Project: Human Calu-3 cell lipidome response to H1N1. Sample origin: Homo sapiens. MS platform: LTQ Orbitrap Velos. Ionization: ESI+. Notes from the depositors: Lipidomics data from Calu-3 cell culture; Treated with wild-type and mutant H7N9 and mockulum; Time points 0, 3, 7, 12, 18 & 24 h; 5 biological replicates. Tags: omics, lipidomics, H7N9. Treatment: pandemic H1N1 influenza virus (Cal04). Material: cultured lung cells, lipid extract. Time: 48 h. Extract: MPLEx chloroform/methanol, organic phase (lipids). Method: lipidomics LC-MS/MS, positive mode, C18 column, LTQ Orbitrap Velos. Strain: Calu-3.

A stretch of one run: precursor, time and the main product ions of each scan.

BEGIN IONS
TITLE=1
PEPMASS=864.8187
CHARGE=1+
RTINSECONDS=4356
591.7827 100
847.6182 99
551.6415 85
828.6890 67
526.5859 55
587.5367 55
594.4309 51
397.2703 48
806.6095 47
809.6636 42
653.5322 40
527.5730 36
853.0688 36
846.9370 35
553.5276 35
611.6003 34
822.7769 30
472.1876 17
753.8031 11
END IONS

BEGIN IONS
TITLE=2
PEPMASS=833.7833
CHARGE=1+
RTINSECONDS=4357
184.0704 100
185.0742 27
186.0747 15
97.0997 8
257.2432 8
271.2600 8
111.1152 3
END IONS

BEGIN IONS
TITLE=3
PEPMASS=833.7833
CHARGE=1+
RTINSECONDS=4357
577.5391 100
563.5027 30
551.4930 19
565.5829 14
549.6112 13
591.5680 9
537.5690 7
605.6707 6
523.5550 3
END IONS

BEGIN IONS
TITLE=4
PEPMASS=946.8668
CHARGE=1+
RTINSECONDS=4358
95.0842 100
109.0996 69
97.0998 56
123.1151 37
135.1148 33
647.5873 31
121.0993 30
111.1153 28
673.6036 24
149.1301 16
591.5232 16
265.2484 15
137.1304 14
577.5090 13
93.0686 12
107.0839 12
619.5558 10
605.5381 9
633.5722 9
563.4939 9
645.5713 9
151.1455 8
239.2336 8
335.3266 7
163.1458 6
247.2384 6
125.1307 5
659.5852 5
END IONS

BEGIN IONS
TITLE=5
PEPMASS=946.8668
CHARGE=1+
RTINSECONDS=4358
946.8756 100
647.6672 6
577.5461 4
591.5260 4
673.6370 3
563.5916 2
663.6283 2
929.9575 2
645.7004 2
605.6548 2
661.8015 2
664.6901 2
659.6958 1
633.6830 1
613.5883 1
929.1593 1
636.6609 1
635.6760 1
614.6150 1
631.6206 1
END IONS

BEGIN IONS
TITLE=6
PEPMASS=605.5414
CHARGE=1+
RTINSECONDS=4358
605.5405 100
95.0843 90
109.0997 63
97.0999 49
121.0994 33
135.1148 32
123.1151 31
111.1152 28
265.2486 20
149.1302 17
137.1305 12
93.0686 10
107.0841 10
293.2790 8
151.1458 8
247.2386 8
267.2645 7
163.1457 6
165.1615 6
239.2329 5
125.1307 5
153.1248 4
111.0790 3
275.2691 3
END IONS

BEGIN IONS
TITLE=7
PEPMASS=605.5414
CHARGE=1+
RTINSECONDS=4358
265.2551 100
267.2746 46
247.2112 32
239.3027 30
349.3232 27
266.2798 26
531.6664 18
321.3718 18
149.1141 15
249.2088 12
248.2307 11
303.3228 10
341.3257 10
221.2334 9
294.3121 9
268.2690 8
339.3364 8
549.7111 7
137.1041 7
285.1475 7
587.3706 7
275.2877 7
350.2739 6
276.2568 6
135.1130 6
177.1761 5
338.3047 5
323.3690 5
END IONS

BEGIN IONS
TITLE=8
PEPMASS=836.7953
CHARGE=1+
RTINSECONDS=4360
556.0346 100
805.4072 84
594.8920 79
819.0468 77
776.8899 71
430.4357 69
551.6401 53
801.2307 45
565.7133 44
554.4958 42
698.9583 39
550.6002 38
813.3523 33
629.7504 30
778.9126 29
712.8962 27
834.6628 25
END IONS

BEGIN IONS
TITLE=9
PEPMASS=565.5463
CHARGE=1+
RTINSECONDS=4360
281.3167 100
155.1972 79
297.3051 73
253.3018 68
169.1964 59
547.5897 59
239.2265 57
225.0929 44
183.1420 41
325.4020 40
127.1265 39
113.1194 25
254.2672 24
267.2404 23
137.1022 20
125.1628 18
425.2347 16
211.1357 15
290.2609 14
386.3858 14
123.0965 12
299.3505 12
122.0563 12
307.3672 12
282.2637 11
546.3546 11
529.8066 11
327.4068 9
END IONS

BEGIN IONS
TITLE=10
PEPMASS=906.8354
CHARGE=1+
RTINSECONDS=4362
184.0703 100
605.5400 50
607.5547 41
633.5714 36
95.0842 18
577.5090 17
109.0996 14
635.5852 12
579.5237 11
97.0999 9
521.4464 9
549.4791 8
123.1151 8
265.2477 7
606.5417 7
121.0991 6
111.1150 6
137.1304 5
661.6002 5
239.2332 5
135.1145 5
267.2654 4
578.5165 4
247.2380 3
END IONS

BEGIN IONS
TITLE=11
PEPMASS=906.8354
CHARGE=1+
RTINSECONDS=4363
605.5603 100
890.0128 95
607.6433 88
635.7058 71
625.6013 58
519.4253 31
848.0986 30
603.4698 28
582.4084 26
883.2332 24
740.8502 23
601.7352 23
579.6705 20
889.0901 19
904.9330 18
550.7273 18
888.1978 17
532.5396 16
631.6770 16
637.6074 16
521.3592 15
551.5629 14
555.3849 14
865.8778 14
580.8939 13
713.7611 13
606.7080 12
849.9166 12
END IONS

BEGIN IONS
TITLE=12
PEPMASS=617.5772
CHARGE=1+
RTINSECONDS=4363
97.0999 100
111.1152 50
95.0842 31
109.0996 23
121.0994 12
135.1147 12
123.1150 11
125.1305 10
149.1301 6
137.1307 5
107.0839 5
93.0687 5
293.2789 4
163.1460 3
END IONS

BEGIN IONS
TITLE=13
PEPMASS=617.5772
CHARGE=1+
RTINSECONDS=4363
307.2982 100
335.3262 47
289.2713 43
317.3257 18
191.1509 15
219.2758 12
205.1713 11
599.6165 11
351.3734 11
177.1540 11
151.1260 8
135.0820 8
149.1260 7
313.3770 7
349.4031 7
279.3386 7
209.1453 7
251.2306 6
163.1184 6
137.0864 6
193.2092 6
543.6425 6
247.2487 6
261.2193 6
341.3116 5
179.1994 5
251.9758 4
195.1978 4
END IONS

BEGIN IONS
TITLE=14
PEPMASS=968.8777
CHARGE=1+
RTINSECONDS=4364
184.0704 100
109.0997 34
95.0842 26
123.1153 21
687.5549 18
950.9846 17
688.9426 16
761.5668 16
536.6971 15
323.1375 15
637.0818 14
268.6996 14
137.1299 14
121.0989 14
711.6310 14
426.0925 14
294.7313 14
834.2134 13
165.2028 13
641.0914 12
582.2567 12
331.8241 12
368.2420 12
222.9707 11
END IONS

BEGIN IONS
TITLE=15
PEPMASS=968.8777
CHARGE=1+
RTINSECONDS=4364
951.9608 100
951.0027 46
950.1857 43
620.7795 28
712.6694 20
591.5999 20
684.7460 17
600.5927 15
933.2117 14
621.7355 14
599.5547 10
908.9451 10
620.0372 9
711.7390 8
685.7468 8
871.0623 7
618.6431 7
683.6848 7
911.2672 7
641.5713 7
639.7763 7
953.2048 7
884.0660 7
612.6282 7
879.7294 6
925.9916 6
650.4525 6
562.6627 6
END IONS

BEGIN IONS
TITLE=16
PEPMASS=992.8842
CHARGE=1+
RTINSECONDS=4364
400.9906 100
640.9666 86
398.9883 83
399.9908 50
622.9557 48
316.8983 30
314.8962 26
641.9670 21
816.9822 16
315.8971 16
623.9662 12
906.9022 11
538.8647 10
97.0998 8
598.9177 7
288.0754 6
179.0390 6
933.7947 6
287.0045 6
616.0422 5
446.3369 5
208.9518 5
886.7139 5
339.0876 5
95.0832 5
897.3442 5
553.3849 5
END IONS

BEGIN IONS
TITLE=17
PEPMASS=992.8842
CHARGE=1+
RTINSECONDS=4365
975.9908 100
974.8234 62
891.0703 21
935.3688 21
709.7506 18
625.7762 17
623.5699 12
663.6096 12
491.4387 11
802.6036 11
637.7045 11
504.2089 10
936.8784 9
931.9487 9
711.7461 9
893.9965 9
611.5850 9
964.3278 9
929.8542 9
487.4827 9
804.6290 9
710.5900 9
577.3748 9
693.7839 9
934.1484 8
646.1971 8
947.1930 8
537.6676 8
END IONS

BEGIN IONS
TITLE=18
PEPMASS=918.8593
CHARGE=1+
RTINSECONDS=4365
95.0842 100
109.1002 69
184.0695 54
97.0997 49
121.0993 39
135.1146 35
811.9405 25
233.1852 24
107.0841 24
469.2743 24
446.4991 24
379.6524 23
619.5692 22
462.8202 21
467.8540 21
670.7031 21
407.3212 20
447.8508 20
137.0215 20
END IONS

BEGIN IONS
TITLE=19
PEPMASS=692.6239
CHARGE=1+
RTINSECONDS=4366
184.0704 100
124.9986 3
END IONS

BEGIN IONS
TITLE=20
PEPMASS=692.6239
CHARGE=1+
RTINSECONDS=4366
675.6588 100
369.2850 83
183.9903 63
674.8748 36
657.7212 9
309.2335 8
650.6497 7
632.5075 7
634.7486 7
636.6011 7
676.3963 5
633.4420 5
367.3283 4
606.6473 4
674.0615 4
580.5428 4
441.1906 4
631.4479 3
683.4439 3
469.4560 3
573.2948 3
642.7986 3
END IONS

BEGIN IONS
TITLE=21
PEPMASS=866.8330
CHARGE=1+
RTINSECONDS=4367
849.7969 100
593.6711 84
592.6600 60
566.6280 32
567.6307 32
579.5638 21
591.6812 16
539.6077 15
565.6500 14
848.5472 12
538.6851 9
563.6469 7
564.6683 6
577.6885 5
851.2144 5
606.5728 5
580.6954 5
444.2827 5
607.7192 4
537.8335 4
810.7367 3
581.6946 3
END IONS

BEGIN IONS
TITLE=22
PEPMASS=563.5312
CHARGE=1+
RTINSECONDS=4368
307.2924 100
289.2874 46
281.2930 27
135.1277 15
297.3275 12
163.1724 10
137.1649 10
263.3311 10
191.1210 10
225.2085 9
151.1436 8
323.2983 8
155.1849 8
177.1861 8
123.1650 8
149.0995 7
169.2058 7
141.1272 7
207.2479 6
205.2161 6
219.1802 6
165.0973 5
233.2216 5
247.3005 4
239.2249 4
127.1279 4
209.2262 4
179.1820 3
END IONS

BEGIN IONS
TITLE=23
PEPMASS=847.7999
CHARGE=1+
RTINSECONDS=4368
285.2743 100
257.2433 73
97.0999 58
184.0700 41
111.1151 35
95.0843 23
109.0996 18
591.5469 15
579.5300 13
577.5041 11
123.1158 11
563.5263 9
103.0750 9
265.2489 9
605.5329 9
774.2986 9
220.2730 9
336.0258 8
185.0734 7
219.9781 7
313.2748 7
296.7634 7
111.0873 7
725.5355 6
117.0906 6
545.3419 6
211.1366 6
785.6854 6
END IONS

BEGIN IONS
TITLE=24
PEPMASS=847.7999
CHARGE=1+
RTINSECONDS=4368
591.5990 100
563.6375 47
537.5723 30
565.6801 24
579.6963 17
605.5832 7
619.6762 6
829.9673 5
788.5149 3
309.2656 3
END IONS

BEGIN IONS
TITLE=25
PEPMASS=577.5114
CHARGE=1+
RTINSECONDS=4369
95.0843 100
109.0997 62
577.5095 46
97.0999 41
135.1148 33
121.0994 31
123.1151 28
149.1303 17
265.2485 16
111.1153 16
93.0686 14
137.1305 12
107.0841 11
239.2332 11
247.2385 10
151.1459 6
165.1608 6
163.1459 5
139.1095 3
153.1251 3
125.1308 3
END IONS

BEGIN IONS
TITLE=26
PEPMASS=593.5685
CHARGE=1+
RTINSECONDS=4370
97.0998 100
111.1153 43
95.0842 43
109.0996 29
98.1031 28
135.1151 24
123.1150 17
593.5752 17
121.0996 15
112.1186 13
110.1026 12
310.3039 9
266.2524 8
96.0872 8
125.1310 8
93.0689 6
179.1773 6
136.1176 6
137.1309 5
250.9002 5
322.7653 5
289.2527 5
441.6609 5
201.9870 4
261.0960 4
218.8510 4
163.1439 4
99.0089 4
END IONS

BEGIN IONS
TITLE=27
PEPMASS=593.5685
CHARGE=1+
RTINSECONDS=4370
308.2766 100
310.3020 89
169.1856 71
307.2774 58
281.2805 58
292.3267 53
183.1054 51
184.2001 40
226.2482 39
170.1960 36
324.3806 32
127.1405 31
282.2544 30
141.1198 30
165.1518 25
353.3652 24
293.3092 24
180.2238 23
155.2021 23
335.2894 22
326.3430 22
220.2181 22
135.1195 22
149.1335 22
289.2894 21
191.1979 21
346.4079 21
163.1434 20
END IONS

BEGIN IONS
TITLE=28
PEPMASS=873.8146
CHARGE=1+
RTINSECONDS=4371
184.0703 100
97.0998 51
111.1152 32
95.0842 29
257.2437 25
109.0997 17
123.1149 11
185.0742 10
125.1306 10
265.2477 9
121.0994 9
149.1299 8
285.2735 8
591.5532 7
135.1148 7
163.1457 7
177.1605 7
293.2780 6
605.5411 5
139.1094 5
137.1304 5
153.1255 4
275.2665 4
107.0841 4
617.5854 4
191.1771 4
247.2369 4
181.1559 4
END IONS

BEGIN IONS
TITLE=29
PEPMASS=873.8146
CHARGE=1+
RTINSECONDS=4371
617.6659 100
591.6332 76
563.6422 66
589.5787 19
605.5706 19
631.5873 15
577.6792 9
603.6890 7
619.7147 7
855.9845 6
645.6700 5
535.6426 5
349.3657 5
599.5718 4
590.9561 4
537.6008 3
END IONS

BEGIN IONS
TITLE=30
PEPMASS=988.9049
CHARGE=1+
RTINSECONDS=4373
689.6248 100
688.6212 80
604.5289 47
605.5300 47
95.0842 31
109.0995 23
265.2481 22
97.0998 19
687.6142 19
135.1147 18
715.6396 15
266.2518 14
661.5939 13
121.0994 12
578.5118 12
123.1150 11
603.5269 10
579.5179 10
349.3415 10
350.3448 9
714.6369 8
111.1150 8
149.1305 7
660.5898 7
248.2410 7
633.5643 7
96.0878 7
606.5410 6
END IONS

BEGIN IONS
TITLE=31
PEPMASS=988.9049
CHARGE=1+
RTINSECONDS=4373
688.6912 100
689.6947 83
604.5599 53
687.6799 40
972.0228 38
605.6049 36
970.9521 27
603.6785 27
578.6444 15
660.6048 13
661.7352 11
714.7858 11
632.5684 9
633.8055 9
577.5488 7
686.7412 6
715.7345 6
606.6899 6
607.7485 6
954.0651 5
690.6755 5
579.6525 4
970.1942 3
953.0519 3
716.7827 3
END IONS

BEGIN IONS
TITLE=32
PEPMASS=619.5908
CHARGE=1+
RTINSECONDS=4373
97.0998 100
111.1152 45
95.0842 38
109.0996 25
619.5978 20
135.1146 12
98.1032 12
125.1305 11
121.0993 10
123.1150 9
112.1186 7
149.1302 7
137.1303 6
591.5259 5
107.0843 5
265.2462 4
163.1465 4
99.1155 4
151.1462 3
END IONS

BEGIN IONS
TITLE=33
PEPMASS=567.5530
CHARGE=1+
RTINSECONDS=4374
254.2695 100
197.2295 53
253.3175 52
141.1424 45
298.2730 44
299.3699 43
240.2781 34
179.1819 30
315.1903 26
339.3683 24
156.1031 24
170.1577 24
258.2928 23
198.2060 21
549.4087 21
255.3080 19
291.2633 18
282.2421 18
165.1176 16
211.2658 14
155.1528 14
183.1716 13
113.1151 12
293.2449 11
167.2030 10
123.1101 9
114.0776 8
265.3061 8
END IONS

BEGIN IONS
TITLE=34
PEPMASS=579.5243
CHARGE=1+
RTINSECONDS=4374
95.0842 100
109.0996 65
97.0998 41
123.1151 29
121.0994 20
96.0875 17
135.1148 15
111.1152 14
579.5199 14
137.1304 12
110.1029 11
93.0685 10
107.0840 7
122.1027 7
136.1181 7
239.2330 6
98.1032 6
149.1302 6
151.1457 6
124.1184 4
165.1615 4
266.2517 3
125.1309 3
END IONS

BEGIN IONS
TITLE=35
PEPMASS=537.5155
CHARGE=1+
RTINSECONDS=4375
537.5162 100
95.0843 34
109.0998 31
239.2330 24
297.2735 23
123.1150 19
282.2762 16
97.1003 14
99.1154 12
137.1310 11
300.0586 9
257.2457 8
111.1150 8
299.3027 8
455.0208 8
238.1732 6
361.1152 6
423.9121 6
380.6957 6
431.9038 6
307.0505 5
531.7385 5
163.1595 5
END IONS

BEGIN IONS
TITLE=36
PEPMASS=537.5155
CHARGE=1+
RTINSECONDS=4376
281.2920 100
297.2737 49
155.1640 40
263.2261 38
225.2368 36
520.2013 25
127.1162 19
169.1035 17
183.1562 14
141.1094 13
239.2989 13
519.5615 11
299.3146 10
99.0113 9
113.0651 8
282.3502 8
137.1135 7
125.1383 7
253.1201 6
504.0879 6
151.1215 5
291.2874 5
520.9042 4
479.4404 4
383.2845 3
END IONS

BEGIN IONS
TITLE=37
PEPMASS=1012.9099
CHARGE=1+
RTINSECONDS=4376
713.6336 100
603.5253 55
95.0843 33
109.0997 25
265.2487 24
121.0995 20
685.6021 19
135.1147 18
97.0999 17
631.5557 16
123.1150 14
629.5399 12
715.6488 11
149.1303 10
687.6186 9
111.1152 9
375.3571 7
247.2382 7
107.0841 7
601.5106 7
93.0686 6
339.2840 6
137.1305 5
163.1457 5
151.1457 4
293.2794 4
659.5871 3
END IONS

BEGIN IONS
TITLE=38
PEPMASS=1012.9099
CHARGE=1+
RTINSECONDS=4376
713.6980 100
995.9868 56
603.6299 51
685.7080 22
629.6028 15
631.6719 13
601.6281 12
715.7404 9
687.7289 8
995.2762 6
690.6462 4
711.7239 4
977.9172 4
659.7651 3
691.6628 3
END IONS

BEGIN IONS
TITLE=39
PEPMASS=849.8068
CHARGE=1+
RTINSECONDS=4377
593.5820 100
592.8400 100
564.6347 51
565.6211 42
567.5432 42
591.8174 35
581.6890 30
579.7062 16
580.6050 16
566.6445 14
539.0967 9
791.7910 9
309.2993 8
820.6621 7
524.5464 7
310.2148 7
790.5601 6
496.5251 6
495.5618 5
762.7538 5
605.6279 5
597.1532 4
621.1298 4
608.1393 3
537.6113 3
END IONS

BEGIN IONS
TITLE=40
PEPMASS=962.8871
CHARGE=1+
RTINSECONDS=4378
663.6094 100
662.6068 81
689.6246 73
578.5139 70
579.5158 64
688.6215 48
95.0843 45
109.0998 36
661.5981 34
577.5093 28
97.0999 25
265.2486 22
111.1153 18
607.5506 16
123.1151 16
350.3449 16
606.5428 16
660.5898 15
349.3401 14
266.2516 14
605.5334 14
135.1149 13
121.0992 12
687.6200 11
239.2328 11
634.5764 10
635.5795 10
110.1026 9
END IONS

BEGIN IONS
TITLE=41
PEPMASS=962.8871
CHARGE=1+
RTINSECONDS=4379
663.6438 100
662.6705 93
578.5814 89
689.6906 73
579.5591 68
945.9288 67
688.6688 56
661.6974 52
577.5919 32
660.6708 24
606.6902 19
607.7094 18
605.6215 17
687.6939 14
634.6754 14
604.6071 11
944.8350 11
550.5411 11
635.7356 10
633.6521 10
691.7259 8
551.5946 8
690.6389 6
580.6240 5
632.6624 5
717.7867 5
659.7289 5
576.5775 4
END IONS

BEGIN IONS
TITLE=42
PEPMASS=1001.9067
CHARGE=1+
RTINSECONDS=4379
705.5432 100
984.5637 68
991.3656 63
733.8287 59
719.9318 57
594.7585 56
631.5091 53
347.2058 52
534.4219 50
651.7345 48
813.9768 29
646.7726 28
682.5689 27
282.9329 27
575.5463 25
940.0513 25
213.1738 25
775.7894 24
END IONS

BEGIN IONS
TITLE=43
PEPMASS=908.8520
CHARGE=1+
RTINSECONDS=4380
607.5560 100
184.0702 19
635.5857 13
95.0842 11
109.0995 8
267.2643 6
97.0997 6
123.1150 5
579.5253 4
137.1303 3
111.1149 3
END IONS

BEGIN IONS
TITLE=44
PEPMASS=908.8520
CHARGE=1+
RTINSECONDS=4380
607.6029 100
579.5593 18
612.6128 13
626.8015 11
599.6450 9
718.8809 8
700.7542 7
656.6614 6
891.1859 6
655.4858 5
608.6069 5
796.8154 5
797.9603 5
864.9189 5
903.8207 5
606.2841 4
653.6620 3
END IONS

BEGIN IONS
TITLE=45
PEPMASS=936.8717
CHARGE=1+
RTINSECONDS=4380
95.0842 100
109.0997 62
97.0999 50
123.1150 33
663.6099 28
96.0874 24
121.0994 24
135.1147 20
111.1152 19
110.1030 17
636.5897 17
637.5956 16
137.1303 16
635.5805 15
662.6056 14
578.5121 13
579.5157 12
634.5728 12
149.1304 11
93.0686 11
265.2487 11
239.2330 10
98.1034 9
124.1185 9
107.0840 8
607.5478 8
606.5428 8
266.2527 8
END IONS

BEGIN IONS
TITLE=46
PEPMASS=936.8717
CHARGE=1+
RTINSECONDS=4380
637.6566 100
663.6804 91
662.6245 80
635.6088 79
636.7091 75
578.5841 70
634.5704 54
579.5227 52
919.9517 47
607.5718 41
606.5873 28
580.5298 27
552.5710 27
550.5943 24
577.6334 23
691.7567 23
553.6201 23
605.5841 20
581.6134 19
690.7198 18
608.6345 16
551.5634 16
661.6415 16
665.7203 15
609.5942 14
633.7241 13
549.5842 11
664.7327 6
END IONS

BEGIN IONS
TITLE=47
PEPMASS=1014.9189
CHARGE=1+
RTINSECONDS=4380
715.6389 100
714.6354 63
95.0843 48
604.5286 37
109.0996 30
605.5298 28
717.6556 26
121.0994 26
603.5199 25
123.1149 22
602.5113 22
716.6523 21
97.0999 20
265.2479 20
135.1149 19
630.5427 15
713.6301 14
266.2513 14
96.0873 13
111.1153 13
687.6064 13
689.6252 12
149.1304 12
107.0842 11
688.6196 11
136.1177 10
633.5666 9
137.1301 9
END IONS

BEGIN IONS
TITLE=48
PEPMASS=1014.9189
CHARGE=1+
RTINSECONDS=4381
997.9366 100
715.6790 63
714.6787 60
603.5999 24
604.5927 22
996.9197 22
717.6879 15
713.6509 15
605.6160 15
602.5490 14
716.6819 13
687.6301 12
686.6954 12
630.6400 10
631.6524 10
632.5745 8
979.9624 8
689.7812 7
601.5170 7
633.5891 6
688.6916 5
685.6732 4
629.5613 4
741.7599 3
658.7170 3
659.7936 3
979.2501 3
END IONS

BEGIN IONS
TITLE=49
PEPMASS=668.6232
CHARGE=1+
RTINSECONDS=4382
311.2923 100
591.4552 78
603.9282 64
469.2990 61
626.8380 60
104.0729 60
492.8446 58
261.0733 51
END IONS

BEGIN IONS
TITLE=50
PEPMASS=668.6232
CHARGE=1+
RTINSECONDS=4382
585.4633 100
284.3540 56
597.8080 47
465.4194 46
541.3933 40
456.4333 36
383.4669 34
480.5153 31
570.4805 31
483.4343 29
369.1742 29
307.2549 28
603.2120 27
453.3736 22
312.2892 22
END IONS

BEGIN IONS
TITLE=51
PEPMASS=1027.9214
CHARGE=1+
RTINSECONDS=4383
1010.0839 100
997.8806 75
420.4905 37
1011.0283 30
1009.2319 28
967.1136 22
991.3042 21
989.8442 20
757.7526 20
630.6785 20
647.6285 19
658.7108 18
714.7421 16
992.2705 16
968.1287 15
969.2958 15
390.0747 14
994.9730 14
1007.2095 13
963.0249 13
911.3431 13
424.9366 13
672.6948 12
914.1082 12
711.5823 11
717.5713 11
986.9301 11
971.2764 10
END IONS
